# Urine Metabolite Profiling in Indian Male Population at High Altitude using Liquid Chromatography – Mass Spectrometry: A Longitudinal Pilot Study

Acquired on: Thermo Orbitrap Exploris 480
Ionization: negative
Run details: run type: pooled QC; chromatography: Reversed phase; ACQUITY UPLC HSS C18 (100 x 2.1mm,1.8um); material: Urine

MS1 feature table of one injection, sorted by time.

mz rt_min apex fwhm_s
126.0306 2.13 1.4e7 28
210.0071 2.13 3.6e6 7
177.0096 2.13 2.3e6 8
305.0536 2.15 1.7e7 6
206.9962 2.15 8.8e6 5
534.1270 2.15 8.4e6 6
585.1555 2.15 8.1e6 4
216.0329 2.15 7.3e6 7
507.1463 2.15 5.9e6 5
248.9702 2.15 5.6e6 12
447.1063 2.15 3.0e6 5
246.0070 2.15 2.9e6 8
246.0433 2.16 1.1e7 5
315.0823 2.16 6.4e6 6
269.0770 2.16 4.6e6 5
137.0353 2.16 4.0e6 7
219.9914 2.16 4.0e6 6
567.1248 2.16 4.0e6 5
168.0297 2.16 3.6e6 37
188.0017 2.16 3.5e6 5
344.0388 2.16 3.3e6 6
212.0194 2.16 2.4e6 9
642.1656 2.18 1.8e7 7
923.2655 2.18 4.8e6 4
671.1335 2.18 3.7e6 5
504.1165 2.18 3.6e6 7
617.1635 2.18 3.6e6 6
573.1380 2.18 3.1e6 5
446.0359 2.18 2.7e6 14
433.1083 2.18 2.5e6 6
675.1630 2.20 1.3e7 11
542.1973 2.20 1.0e7 6
226.3880 2.20 3.8e6 18
691.1372 2.20 3.3e6 10
113.0242 2.21 1.3e7 13
539.1136 2.21 6.7e6 8
150.0553 2.21 4.8e6 15
145.0503 2.21 3.4e6 27
144.0662 2.23 1.8e7 12
279.0031 2.23 8.7e6 8
